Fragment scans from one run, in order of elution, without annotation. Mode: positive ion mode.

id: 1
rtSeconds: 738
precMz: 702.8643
mass_to_charge: [158.9643,184.0747,200.9484,226.9513,227.9532,228.9388,294.9432,313.2769,339.2840,362.9268,430.9092]
rel: [22,43,5,100,4,2,5,2,2,14,6]

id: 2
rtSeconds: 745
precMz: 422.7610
mass_to_charge: [157.0187,163.0166,181.0346,184.0755,313.2023,329.1975,330.0275,331.2101,335.1629,339.2105,341.1776,342.1777,343.1956,353.1808,355.1944,357.2266,359.1876,361.2045,367.1975,368.1938,385.2084,419.2532]
rel: [7,35,10,33,7,7,7,20,11,25,60,14,29,13,34,10,8,10,100,32,19,15]

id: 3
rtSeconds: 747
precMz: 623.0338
mass_to_charge: [204.9718,289.9419,331.9549,332.9499,349.9655,351.9568,391.9743,393.9674,413.9818,415.9729,455.9895,475.9867,477.9381,477.9909,478.9852,494.0064,496.0032,540.0033,541.0034,558.0123,559.0148,623.0326]
rel: [7,12,15,5,6,9,5,30,26,18,20,24,6,38,7,6,5,100,14,37,7,98]

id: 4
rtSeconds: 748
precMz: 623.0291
mass_to_charge: [125.9932,269.9343,289.9464,290.9329,291.9394,329.9522,331.9589,351.9584,393.9638,413.9752,415.9670,455.9850,457.9823,475.9846,476.9944,477.9875,478.9888,540.0046,541.0120,558.0201,559.0209,623.0312]
rel: [6,7,8,9,6,5,15,10,21,19,18,26,12,17,5,45,6,100,11,34,5,83]

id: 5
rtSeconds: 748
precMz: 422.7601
mass_to_charge: [125.0004,163.0134,181.0250,184.0414,184.0750,216.9734,332.2151,335.1640,337.1750,339.2065,340.2242,341.1754,342.1646,343.1835,353.1739,355.1935,357.2312,361.1982,367.1928,368.1980,419.2243,421.2217]
rel: [16,24,11,8,11,10,7,8,9,22,12,59,7,9,11,37,13,8,100,21,8,9]

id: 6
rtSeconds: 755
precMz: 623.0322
mass_to_charge: [125.9924,287.9500,289.9386,290.9275,331.9513,333.9512,351.9616,353.9551,354.9398,393.9694,413.9767,415.9731,416.9648,455.9868,457.9786,475.9952,477.9898,478.9858,540.0063,541.0081,558.0196,623.0308]
rel: [9,8,7,7,13,4,10,6,4,20,15,13,4,22,6,20,38,6,100,10,37,84]

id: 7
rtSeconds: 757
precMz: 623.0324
mass_to_charge: [267.9406,287.9483,289.9382,291.9397,331.9543,351.9600,353.9573,393.9714,395.9700,413.9750,415.9695,455.9852,457.9778,475.9913,477.9876,478.9867,539.8909,540.0063,541.0127,558.0151,559.0245,623.0298]
rel: [5,5,9,5,16,8,6,21,5,15,12,25,8,19,36,6,5,100,10,28,5,91]

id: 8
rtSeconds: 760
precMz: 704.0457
mass_to_charge: [164.9901,184.0737,498.8364,567.7712,643.8704,644.0126,644.9750,645.0271,646.0251]
rel: [6,20,6,6,10,100,6,9,7]

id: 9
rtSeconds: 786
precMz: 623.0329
mass_to_charge: [269.9345,287.9507,289.9470,290.9272,292.9270,329.9548,331.9556,333.9542,351.9624,373.9641,393.9704,395.9651,413.9751,415.9747,455.9854,457.9795,475.9939,477.9877,540.0066,541.0080,558.0162,623.0300]
rel: [5,5,8,5,5,4,17,5,9,6,27,5,17,16,25,6,24,39,100,12,34,94]

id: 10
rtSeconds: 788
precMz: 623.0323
mass_to_charge: [125.9942,287.9495,289.9445,329.9568,331.9543,351.9591,353.9531,373.9685,393.9708,395.9644,413.9755,415.9383,415.9764,455.9883,457.9852,475.9929,477.9894,478.9939,540.0061,541.0100,558.0202,623.0319]
rel: [5,6,7,6,10,10,5,5,27,5,16,5,14,19,7,21,43,7,100,11,36,90]

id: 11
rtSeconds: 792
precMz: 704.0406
mass_to_charge: [216.9858,359.0398,483.0359,602.0100,643.8961,644.0121,645.0126]
rel: [6,5,5,9,11,100,18]

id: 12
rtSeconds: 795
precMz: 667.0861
mass_to_charge: [161.0191,340.9644,475.9921,477.9307,558.0131,621.7534,621.8506,621.9593,622.0270,623.0361]
rel: [7,5,6,7,8,7,12,14,100,23]

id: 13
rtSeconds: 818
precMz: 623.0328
mass_to_charge: [125.9923,287.9486,289.9451,290.9306,291.9412,329.9590,331.9515,351.9597,353.9536,393.9708,395.9655,413.9767,415.9738,455.9875,457.9805,475.9924,477.9894,478.9885,540.0063,541.0107,558.0168,623.0316]
rel: [6,6,7,5,6,5,12,9,5,25,5,17,18,20,5,22,41,5,100,10,35,81]

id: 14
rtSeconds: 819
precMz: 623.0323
mass_to_charge: [245.9391,269.9350,289.9447,291.9388,329.9575,331.9549,333.9445,351.9559,353.9566,393.9695,395.9624,413.9762,415.9706,455.9879,457.9807,475.9951,477.9881,478.9851,540.0057,541.0120,558.0184,623.0312]
rel: [5,6,7,5,4,14,4,9,6,23,5,16,13,22,6,26,37,6,100,13,33,94]

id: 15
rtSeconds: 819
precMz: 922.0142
mass_to_charge: [661.6503,677.9598,689.0187,789.9683,790.0032,790.9861,922.0145]
rel: [3,3,3,3,3,3,100]

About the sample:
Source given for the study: animalia
Acquired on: maXis
Preparation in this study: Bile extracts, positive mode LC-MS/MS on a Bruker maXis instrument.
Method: positive mode LC-MS/MS, maXis
Material: bile
Study: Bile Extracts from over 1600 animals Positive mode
